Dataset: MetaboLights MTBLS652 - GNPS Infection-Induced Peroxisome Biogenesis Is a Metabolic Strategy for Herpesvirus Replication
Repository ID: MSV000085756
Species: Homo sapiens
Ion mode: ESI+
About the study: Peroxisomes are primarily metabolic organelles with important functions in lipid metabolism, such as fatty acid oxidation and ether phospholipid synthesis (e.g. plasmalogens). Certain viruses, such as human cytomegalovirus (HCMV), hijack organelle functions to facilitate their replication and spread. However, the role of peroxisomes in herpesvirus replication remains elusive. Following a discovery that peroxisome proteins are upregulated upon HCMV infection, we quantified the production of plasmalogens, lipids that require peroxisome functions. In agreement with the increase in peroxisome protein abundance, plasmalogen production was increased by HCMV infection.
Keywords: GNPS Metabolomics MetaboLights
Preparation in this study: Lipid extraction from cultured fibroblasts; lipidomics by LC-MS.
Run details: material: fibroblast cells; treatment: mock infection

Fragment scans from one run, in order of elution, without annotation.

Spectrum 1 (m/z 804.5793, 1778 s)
strong (>30%): 392.1222 446.1545 619.3098
medium (5-30%): 294.2788 390.0975 413.1115 786.2818
weak (<5%): 359.1392 444.2797 618.7095

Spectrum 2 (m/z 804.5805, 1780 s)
strong (>30%): 392.1055 446.1378 619.2789
medium (5-30%): 294.1922 413.0818 444.1437 786.2770
weak (<5%): 359.1011

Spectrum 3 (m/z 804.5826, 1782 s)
strong (>30%): 392.1136 446.1485 619.3187
medium (5-30%): 294.1824 413.1055 786.2879

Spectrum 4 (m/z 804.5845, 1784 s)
strong (>30%): 392.1357 619.2708
medium (5-30%): 294.1676 413.0895 446.1757 786.3206

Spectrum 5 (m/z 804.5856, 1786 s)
strong (>30%): 392.1288 619.2693
medium (5-30%): 294.2064 413.1115 446.1284 786.3511

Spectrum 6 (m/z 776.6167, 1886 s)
strong (>30%): 392.1098 445.1201 520.2012 524.3254 591.3699 634.3455 635.2941 733.4716 758.4928
medium (5-30%): 510.0859

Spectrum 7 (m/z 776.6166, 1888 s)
strong (>30%): 392.2031 492.1797 506.2023 524.1306 591.2169 634.3476 635.0460 733.2337
medium (5-30%): 633.5455 757.7081

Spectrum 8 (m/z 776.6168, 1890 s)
strong (>30%): 392.2042 492.2242 591.4172 635.3457 733.1545 758.2046
medium (5-30%): 524.2451 633.4221 634.5244 740.1135

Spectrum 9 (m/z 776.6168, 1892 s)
strong (>30%): 392.2311 492.2140 591.3504 635.2465 733.2001
medium (5-30%): 444.8957 506.3628 524.0240 633.4694 740.5691

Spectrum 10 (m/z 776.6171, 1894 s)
strong (>30%): 392.2459 591.2668 635.3796 733.2889
medium (5-30%): 370.7078 492.1394 506.3555 524.1057 634.3337 758.2816

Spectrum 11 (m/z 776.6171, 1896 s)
strong (>30%): 492.2718 524.1852 591.2723 635.3622 733.3181
medium (5-30%): 392.2165 428.7205 506.1232 634.2262 634.8183

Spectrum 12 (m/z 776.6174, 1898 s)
strong (>30%): 733.2362
medium (5-30%): 392.1627 492.2022 524.2263 591.3825 634.4085 635.0110 635.5307 732.7131 758.7400

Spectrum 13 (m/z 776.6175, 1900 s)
strong (>30%): 733.2094
medium (5-30%): 385.1687 392.1903 465.2702 492.1569 524.2483 591.2502 635.2586 659.1061 758.4944

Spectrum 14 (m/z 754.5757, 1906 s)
strong (>30%): 392.1454
medium (5-30%): 294.2067 363.0977 736.2521
weak (<5%): 364.1176

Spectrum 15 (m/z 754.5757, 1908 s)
strong (>30%): 392.1258
medium (5-30%): 294.1838 363.1017 736.2532

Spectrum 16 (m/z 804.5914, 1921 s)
strong (>30%): 420.1515
medium (5-30%): 322.2246 385.0910 786.1458

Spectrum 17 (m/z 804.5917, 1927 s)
strong (>30%): 420.1507
medium (5-30%): 322.2223 385.1136 786.2418

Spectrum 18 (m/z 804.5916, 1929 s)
strong (>30%): 420.1527
medium (5-30%): 322.2176 385.1262 786.2346

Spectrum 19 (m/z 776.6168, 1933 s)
strong (>30%): 733.1696
medium (5-30%): 392.2734 591.1969 635.3779
weak (<5%): 633.3777 758.0078

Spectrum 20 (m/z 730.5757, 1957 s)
strong (>30%): 364.0707 392.1127
medium (5-30%): 266.1818 294.2717 339.1131 367.1357 418.1252 712.2938

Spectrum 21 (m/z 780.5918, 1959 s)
strong (>30%): 389.1268 392.1077
medium (5-30%): 294.1906 762.1770

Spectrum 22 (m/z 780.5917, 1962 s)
strong (>30%): 389.1394 392.1250
medium (5-30%): 294.2012 762.0832

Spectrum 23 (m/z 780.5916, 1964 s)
strong (>30%): 392.0996
medium (5-30%): 294.1685 389.1398 762.3214
weak (<5%): 420.1302

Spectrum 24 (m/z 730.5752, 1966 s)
strong (>30%): 364.0821 392.1277 418.1171
medium (5-30%): 266.1794 294.1906 339.1191 367.1272 712.2469
weak (<5%): 313.2072

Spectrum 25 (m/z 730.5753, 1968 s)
strong (>30%): 364.0769 392.1386 418.1040
medium (5-30%): 266.1826 294.2372 313.1767 339.1079 367.1643 712.2712

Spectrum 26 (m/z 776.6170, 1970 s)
strong (>30%): 635.1130 733.1813
medium (5-30%): 392.1624 444.6982 502.2676 591.3440 652.3331 696.8993 739.6641 758.3508

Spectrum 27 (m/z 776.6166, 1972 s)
strong (>30%): 280.9295 313.1306 392.1898 524.3826 591.5970 635.3002 652.3616 732.9445 733.4597 758.2081

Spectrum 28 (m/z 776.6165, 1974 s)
strong (>30%): 392.2226 733.1637
medium (5-30%): 281.0117 354.9880 464.1661 506.3009 591.4501 635.0794 652.4983 677.2786

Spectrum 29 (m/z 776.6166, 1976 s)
strong (>30%): 392.2585 591.4323 652.5231 733.2128
medium (5-30%): 280.9598 385.1540 502.9278 635.4129 713.2753 758.3435

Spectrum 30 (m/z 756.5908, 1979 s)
strong (>30%): 390.1009 418.1303
medium (5-30%): 292.2905 339.1171 367.1252 393.0979 446.0979 615.2150 738.3101
weak (<5%): 392.1366

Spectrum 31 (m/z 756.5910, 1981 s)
strong (>30%): 390.1024 418.1259
medium (5-30%): 292.2531 320.2933 339.1446 367.1322 393.1435 446.2188 615.2043 738.2792

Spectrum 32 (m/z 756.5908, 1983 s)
strong (>30%): 390.1040 418.1216
medium (5-30%): 292.3068 320.2125 339.0943 367.1464 393.1633 446.1566 615.1802 738.2424

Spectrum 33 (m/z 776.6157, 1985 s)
strong (>30%): 392.2354 502.7308 635.2589 652.4554 733.2972 759.4052
medium (5-30%): 266.8975 341.0190 591.1190 740.2527

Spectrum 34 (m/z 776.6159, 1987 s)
strong (>30%): 392.2059 591.2875 652.5130 733.2222 758.3944
medium (5-30%): 283.0262 370.9735 428.8212 635.2848 755.0393

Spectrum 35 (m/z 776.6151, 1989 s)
strong (>30%): 371.0201 502.6719 591.2925 635.2322 733.2063 740.4235 758.5873
medium (5-30%): 392.3453 492.3419 562.3145

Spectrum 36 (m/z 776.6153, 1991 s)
strong (>30%): 392.3373 502.5914 591.2043 635.1029 733.3796 740.2960 758.1118
medium (5-30%): 280.8438 370.9128 652.2809

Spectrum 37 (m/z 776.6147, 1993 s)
strong (>30%): 733.1486
medium (5-30%): 280.9714 370.9351 392.0854 492.3554 523.9507 591.4412 635.1465 740.5809 758.2507

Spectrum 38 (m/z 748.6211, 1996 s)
strong (>30%): 607.2879 705.1267 730.4863
medium (5-30%): 369.2735 390.3356 431.8314 537.0031 702.2018 705.6587 731.1693

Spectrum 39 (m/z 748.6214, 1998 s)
strong (>30%): 607.2464
medium (5-30%): 364.0668 390.2387 480.3464 510.2584 605.3221 606.3367 705.4709 730.6598 731.3393

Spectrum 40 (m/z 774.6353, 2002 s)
strong (>30%): 731.2825
medium (5-30%): 427.2940 633.3217 732.2816 755.9112 756.4552
weak (<5%): 510.1646

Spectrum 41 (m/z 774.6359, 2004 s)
strong (>30%): 731.2965
medium (5-30%): 300.6755 427.1406 450.0974 591.3593 633.4650 688.4022 732.1210 732.6594 756.4027

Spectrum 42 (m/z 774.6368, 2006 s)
strong (>30%): 633.4089 731.3387
medium (5-30%): 354.9796 370.7626 505.3104 510.1544 632.4121 732.2763 755.7514 756.3569

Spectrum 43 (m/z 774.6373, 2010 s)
strong (>30%): 731.3115
medium (5-30%): 390.1781 427.1445 504.2886 510.3327 632.5187 633.3274 755.4163 756.3243
weak (<5%): 313.3040

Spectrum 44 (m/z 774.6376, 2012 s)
strong (>30%): 731.2601
medium (5-30%): 390.2359 427.1392 449.0751 504.5184 510.2797 633.2188 732.3514 755.4892 756.3047

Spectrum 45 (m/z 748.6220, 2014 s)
strong (>30%): 510.3195 606.2707 607.3840
medium (5-30%): 430.8546 478.2849 630.2487 647.8055 648.3086 730.0066 730.5975

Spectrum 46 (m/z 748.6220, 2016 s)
strong (>30%): 510.2094 606.3491 607.4327 630.1401 647.9334 730.2621
medium (5-30%): 478.3871 647.1716 705.3566 714.4819

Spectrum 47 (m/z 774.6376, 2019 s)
strong (>30%): 510.3437 731.2599
medium (5-30%): 370.8301 427.1383 504.1649 508.2766 591.1949 632.3217 633.3578 656.4940

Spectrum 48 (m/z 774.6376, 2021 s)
strong (>30%): 731.2668
medium (5-30%): 427.2431 448.9995 504.2442 510.2303 591.1716 632.3791 633.1418 692.9234 756.3855

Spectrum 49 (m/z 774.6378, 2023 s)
strong (>30%): 510.2765 632.2680 731.3674
medium (5-30%): 390.2249 504.3256 633.4362 656.6240 714.3235 732.4573 756.3103

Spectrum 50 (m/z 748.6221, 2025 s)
strong (>30%): 510.3749 606.3712 607.4238 630.2720 648.0395 730.4255
medium (5-30%): 479.2110 492.0899 565.3262 647.4420

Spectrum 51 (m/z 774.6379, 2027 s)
strong (>30%): 510.2085 731.3329
medium (5-30%): 505.2041 591.4430 632.3575 633.4038 730.5869 732.4169 755.2995 756.4021

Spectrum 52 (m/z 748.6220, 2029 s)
strong (>30%): 510.3003 606.3416 607.3996 630.3456 647.7162 648.4608 730.3557
medium (5-30%): 605.2324 629.4141 647.0366

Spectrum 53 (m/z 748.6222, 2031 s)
strong (>30%): 478.1902 510.2211 606.3322 607.4797 630.1454 647.2310 648.1141
medium (5-30%): 565.3477 730.0909 730.8326

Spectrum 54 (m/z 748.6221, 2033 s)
strong (>30%): 510.3637 606.3910 607.3798 630.2943
medium (5-30%): 364.2005 478.2960 492.2651 565.1046 648.0216 729.7674

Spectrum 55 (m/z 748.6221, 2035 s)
strong (>30%): 510.2149 606.3435
medium (5-30%): 478.2532 565.3887 607.3728 630.1795 645.8274 647.5906 729.8040 730.3963

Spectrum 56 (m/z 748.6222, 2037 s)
strong (>30%): 510.2232 606.3042 607.2819 630.2968 648.0814 730.1094 730.6275
medium (5-30%): 478.1199 479.3137 605.4379

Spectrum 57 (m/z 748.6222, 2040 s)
strong (>30%): 510.2294 606.3563 630.3007 647.9357 730.5364
medium (5-30%): 478.1773 492.2754 605.3506 607.4211 647.1663

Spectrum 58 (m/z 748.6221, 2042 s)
strong (>30%): 510.3376 606.4319 607.4464 630.4382 647.9534 730.5484
medium (5-30%): 478.1305 492.2611 629.9136 729.9938

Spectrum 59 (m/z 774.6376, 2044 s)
strong (>30%): 510.1758 591.2882 632.4277 728.0042 731.3899 755.4992 756.3328
medium (5-30%): 370.7900 492.3329 633.4264

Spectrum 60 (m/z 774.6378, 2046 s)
strong (>30%): 510.2295 632.3140 731.3672
medium (5-30%): 370.7116 390.1522 591.2686 633.4367 728.1721 755.6306 756.5010

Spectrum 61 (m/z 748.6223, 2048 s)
strong (>30%): 510.2094 606.2343 607.4131 647.7526
medium (5-30%): 430.7721 478.2544 565.1757 630.4391 648.2602 730.3241

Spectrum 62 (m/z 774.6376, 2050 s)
strong (>30%): 510.2386 731.0596 755.5892
medium (5-30%): 444.8892 504.1147 591.3857 632.2538 632.9775 633.4907 674.0941

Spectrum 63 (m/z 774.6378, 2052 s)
strong (>30%): 510.3283 731.2732
medium (5-30%): 369.0446 505.4029 518.9680 591.4337 632.5446 633.4758 714.3085 728.3527

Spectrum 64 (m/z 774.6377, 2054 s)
strong (>30%): 510.4124 632.4631 633.3751 731.1591
medium (5-30%): 449.0918 533.5872 591.0798 754.8840 755.4201 756.8092

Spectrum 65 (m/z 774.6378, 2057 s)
strong (>30%): 510.3919 731.3426 756.2602
medium (5-30%): 390.1768 518.8510 590.7357 628.3991 633.2672 644.4581 675.3004

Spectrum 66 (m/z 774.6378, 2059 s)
strong (>30%): 370.8036 444.8108 510.1280 656.3624 728.5006 730.9068 731.4424 732.1637
medium (5-30%): 354.9631 756.4777

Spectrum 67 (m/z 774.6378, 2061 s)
strong (>30%): 510.2354 633.3370 731.2628
medium (5-30%): 355.0268 370.9818 508.2558 585.0629 728.4904 738.6550 756.5955

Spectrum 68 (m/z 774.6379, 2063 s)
strong (>30%): 632.8719 731.2490
medium (5-30%): 298.8886 369.1653 389.9737 481.2340 510.0150 528.5831 633.5110 756.4901

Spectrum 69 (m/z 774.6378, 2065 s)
strong (>30%): 633.3979 730.9118 731.4693 750.9068
medium (5-30%): 354.9101 390.2796 504.2380 510.1831 738.6517 766.1011

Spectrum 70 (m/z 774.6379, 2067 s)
strong (>30%): 510.3499 633.2937 711.4172 731.3967
medium (5-30%): 369.2449 370.7244 390.3956 701.1127 727.2943 738.3762

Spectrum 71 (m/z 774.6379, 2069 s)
strong (>30%): 390.1975 633.4524 727.9836 731.4180
medium (5-30%): 297.0102 370.7725 510.2221 728.4951 756.0331 756.6605

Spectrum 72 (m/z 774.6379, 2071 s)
strong (>30%): 633.2946 731.2911
medium (5-30%): 390.2980 444.8013 477.1308 510.2597 703.2265 727.2842 728.3951 756.5938

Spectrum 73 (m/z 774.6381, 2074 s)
strong (>30%): 633.5251 731.4395
medium (5-30%): 310.2859 370.8892 428.9837 444.6953 504.5844 510.3714 714.2538 742.7031

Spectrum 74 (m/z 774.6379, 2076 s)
strong (>30%): 266.7552 390.2694 444.9948 504.5745 633.2603 731.0483 738.0630 753.8283 756.3520
medium (5-30%): 729.4325

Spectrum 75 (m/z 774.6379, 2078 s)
strong (>30%): 355.0068 633.4625 638.0920 727.9841 731.0031 731.5053 756.2643
medium (5-30%): 296.7020 589.2151 757.0866

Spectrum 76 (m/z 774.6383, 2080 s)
strong (>30%): 633.2446 731.1568 756.5115
medium (5-30%): 355.0116 518.1361 628.0873 672.1940 692.0479 728.2431 731.6963

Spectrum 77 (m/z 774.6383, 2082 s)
strong (>30%): 633.3390 693.4224 728.4457 731.5309 756.2245
medium (5-30%): 390.3696 428.8106 518.7148 676.4634 705.9973

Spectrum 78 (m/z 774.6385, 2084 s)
strong (>30%): 370.9041 633.3438 731.2350
medium (5-30%): 220.9637 444.9064 666.5875 711.2784 727.9135 728.4948 756.6087

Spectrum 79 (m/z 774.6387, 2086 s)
strong (>30%): 389.9567 633.4162
medium (5-30%): 370.2310 370.9337 444.7980 518.7936 727.8673 731.4547 739.8612 756.4581

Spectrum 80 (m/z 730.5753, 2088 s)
strong (>30%): 392.1293
medium (5-30%): 294.1667 339.0911 712.2613
weak (<5%): 420.1629

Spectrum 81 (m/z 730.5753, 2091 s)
strong (>30%): 392.1080
medium (5-30%): 294.2018 339.0873 712.2218
weak (<5%): 420.1492

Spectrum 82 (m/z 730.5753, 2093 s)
strong (>30%): 392.1034
medium (5-30%): 294.1369 339.1034 420.1743 712.3281

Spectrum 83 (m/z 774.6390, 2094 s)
strong (>30%): 633.2719
medium (5-30%): 354.9854 370.8881 385.1138 510.5046 714.3190 731.5366 739.3124 756.3631 757.1619

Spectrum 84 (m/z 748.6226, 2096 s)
strong (>30%): 355.9532 364.3482 607.4443 681.9749 730.3328
medium (5-30%): 430.9509 431.9468 606.7912 669.2288 703.3332

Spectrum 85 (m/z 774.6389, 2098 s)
strong (>30%): 370.9615 632.9966 633.5528 695.0628
medium (5-30%): 355.0042 444.9995 591.0844 685.5324 729.5632 756.5752

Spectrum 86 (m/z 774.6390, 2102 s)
strong (>30%): 633.2811 756.1428
medium (5-30%): 280.9801 370.8808 390.1309 445.0331 610.4065 663.4424 710.5765 731.2469

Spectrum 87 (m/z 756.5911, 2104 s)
strong (>30%): 392.1333 420.1099
medium (5-30%): 294.1760 337.0643 364.1750 365.1542 390.1331 738.1744
weak (<5%): 322.1941 418.2654

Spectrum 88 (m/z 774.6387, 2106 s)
strong (>30%): 390.0352 633.4546
medium (5-30%): 221.0432 371.0059 444.9707 506.1618 631.4052 632.5973 728.9037 756.1543

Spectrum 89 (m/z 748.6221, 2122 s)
strong (>30%): 364.3702 430.7497 607.4020 649.2007 660.8441 673.2097 682.0186 729.8793 730.4991
medium (5-30%): 719.5276

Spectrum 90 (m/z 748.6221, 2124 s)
strong (>30%): 607.3125 682.0549 730.3771
medium (5-30%): 430.2855 560.3773 563.4762 577.2844 607.9000 612.4551 648.9686

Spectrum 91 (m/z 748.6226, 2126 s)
strong (>30%): 607.3558 681.9755 730.3054 731.0407
medium (5-30%): 390.2306 430.8884 492.7673 521.0307 649.3737 711.9078

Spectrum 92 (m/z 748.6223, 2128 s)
strong (>30%): 607.2365 730.3748
medium (5-30%): 357.0187 390.2183 431.1862 432.0014 465.2006 648.9833 682.1287 730.9436

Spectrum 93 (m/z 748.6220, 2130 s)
strong (>30%): 390.2216 490.7868 606.7184 607.5782 730.5894
medium (5-30%): 364.3597 430.9938 640.6603 703.3419 712.6689

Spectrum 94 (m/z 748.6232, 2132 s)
strong (>30%): 364.2893 607.3698 703.0921 730.2511 730.9037
medium (5-30%): 408.7327 430.8286 431.8251 490.6726 606.6980

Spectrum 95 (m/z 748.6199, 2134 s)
strong (>30%): 364.2115 607.3561 729.9847 730.6254
medium (5-30%): 415.1687 426.7920 432.2968 478.4069 699.4175 719.4160

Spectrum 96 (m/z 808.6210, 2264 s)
strong (>30%): 420.1676
medium (5-30%): 322.2117 389.2630 392.1291 417.1758 446.1434 474.1731 790.2084

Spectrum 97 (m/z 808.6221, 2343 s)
strong (>30%): 448.1408
medium (5-30%): 350.3155 361.1078 392.1718 420.1326 763.4664 790.4505
weak (<5%): 389.3650

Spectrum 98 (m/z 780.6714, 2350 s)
strong (>30%): 264.2863 600.1459 737.2944
medium (5-30%): 250.2649 263.7774 420.2855 602.2913 618.3126 736.5781 744.1001

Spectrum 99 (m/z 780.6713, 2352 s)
strong (>30%): 264.1841 600.2723 737.1565 762.7325
medium (5-30%): 250.0796 278.3277 602.3227 617.8114 647.1344 720.1005

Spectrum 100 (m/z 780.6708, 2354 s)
strong (>30%): 264.2570 737.1793
medium (5-30%): 250.0908 282.2003 600.4252 618.3875 681.0515 717.3320 748.7484 762.7087
